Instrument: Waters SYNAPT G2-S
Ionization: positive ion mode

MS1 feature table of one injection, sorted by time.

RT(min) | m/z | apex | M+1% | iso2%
10.54 | 207.111 | 6.3e2 | - | -
10.54 | 151.087 | 4.2e2 | - | -
10.54 | 656.796 | 3.7e2 | - | -
10.54 | 244.924 | 3.6e2 | - | -
10.54 | 343.176 | 3.4e2 | - | -
10.54 | 630.793 | 2.2e2 | - | -
10.60 | 230.248 | 1.3e3 | - | -
10.60 | 174.128 | 1.3e3 | - | -
10.60 | 271.152 | 1.2e3 | - | -
10.60 | 191.130 | 3.9e2 | - | -
10.60 | 290.074 | 3.4e2 | - | -
10.60 | 792.762 | 3.1e2 | - | -
10.60 | 747.556 | 3.0e2 | - | -
10.60 | 241.105 | 2.9e2 | - | -
10.60 | 845.705 | 2.8e2 | - | -
10.60 | 264.844 | 2.5e2 | - | -
10.68 | 397.329 | 3.2e3 | - | -
10.68 | 441.354 | 2.7e3 | - | -
10.68 | 257.136 | 1.6e3 | - | -
10.68 | 326.378 | 1.1e3 | - | -
10.68 | 218.920 | 4.1e2 | - | -
10.68 | 557.094 | 3.2e2 | - | -
10.68 | 317.050 | 2.8e2 | - | -
10.68 | 700.773 | 2.4e2 | - | -
10.68 | 136.076 | 2.3e2 | - | -
10.74 | 341.269 | 8.1e2 | - | -
10.74 | 786.824 | 5.2e2 | - | -
10.74 | 640.817 | 4.7e2 | - | -
10.74 | 273.131 | 4.1e2 | - | -
10.82 | 553.379 | 1.5e3 | - | -
10.82 | 179.064 | 1.5e3 | - | -
10.82 | 243.121 | 1.2e3 | - | -
10.82 | 301.162 | 1.0e3 | - | -
10.82 | 231.122 | 7.6e2 | - | -
10.82 | 185.115 | 7.3e2 | - | -
10.82 | 350.253 | 4.2e2 | - | -
10.82 | 203.129 | 3.1e2 | - | -
10.82 | 188.119 | 3.1e2 | - | -
10.82 | 259.096 | 2.9e2 | - | -
10.82 | 144.928 | 2.7e2 | - | -
10.82 | 152.107 | 2.3e2 | - | -
10.82 | 124.076 | 2.1e2 | - | -
10.87 | 420.885 | 9.5e2 | - | -
10.87 | 174.082 | 8.2e2 | - | -
10.87 | 176.119 | 6.9e2 | - | -
10.87 | 448.887 | 3.7e2 | - | -
10.87 | 289.068 | 3.7e2 | - | -
10.87 | 221.116 | 3.5e2 | - | -
10.87 | 180.113 | 3.5e2 | - | -
10.87 | 245.114 | 2.5e2 | - | -
10.87 | 329.210 | 2.3e2 | - | -
10.87 | 400.819 | 2.0e2 | - | -
10.95 | 164.119 | 6.8e2 | - | -
10.95 | 634.874 | 5.8e2 | - | -
10.95 | 449.199 | 4.6e2 | - | -
10.95 | 259.114 | 4.5e2 | - | -
10.95 | 317.137 | 4.4e2 | - | -
10.95 | 831.689 | 4.1e2 | - | -
10.95 | 398.240 | 3.8e2 | - | -
10.95 | 750.782 | 3.8e2 | - | -
10.95 | 845.700 | 3.6e2 | - | -
10.95 | 293.172 | 3.3e2 | - | -
10.95 | 286.311 | 2.8e2 | - | -
10.95 | 698.775 | 2.8e2 | - | -
10.95 | 206.191 | 2.6e2 | - | -
10.95 | 257.099 | 2.3e2 | - | -
11.01 | 582.405 | 1.2e3 | - | -
11.01 | 149.083 | 5.5e2 | - | -
11.01 | 702.861 | 5.1e2 | - | -
11.01 | 343.171 | 4.8e2 | - | -
11.01 | 308.207 | 3.2e2 | - | -
11.01 | 256.263 | 2.9e2 | - | -
11.01 | 253.140 | 2.8e2 | - | -
11.01 | 232.127 | 1.9e2 | - | -
11.07 | 138.103 | 1.2e3 | - | -
11.07 | 230.145 | 9.9e2 | - | -
11.07 | 579.921 | 9.6e2 | - | -
11.07 | 144.081 | 7.0e2 | - | -
11.07 | 610.178 | 4.1e2 | - | -
11.07 | 533.219 | 3.5e2 | - | -
11.07 | 457.347 | 2.8e2 | - | -
11.07 | 244.124 | 2.8e2 | - | -
11.07 | 282.279 | 2.8e2 | - | -
11.07 | 174.091 | 2.7e2 | - | -
11.15 | 201.074 | 1.5e3 | - | -
11.15 | 258.279 | 6.4e2 | - | -
11.15 | 245.136 | 6.1e2 | - | -
11.15 | 260.897 | 3.4e2 | - | -
11.15 | 291.157 | 3.3e2 | - | -
11.15 | 178.099 | 2.7e2 | - | -
11.21 | 457.271 | 3.3e3 | 27 | -
11.21 | 273.095 | 1.9e3 | - | -
11.21 | 650.852 | 5.6e2 | - | -
11.21 | 326.887 | 4.8e2 | - | -
11.21 | 422.882 | 4.5e2 | - | -
11.21 | 376.219 | 4.1e2 | - | -
11.21 | 808.742 | 3.7e2 | - | -
11.21 | 770.849 | 3.4e2 | - | -
11.21 | 151.099 | 3.3e2 | - | -
11.21 | 658.791 | 3.2e2 | - | -
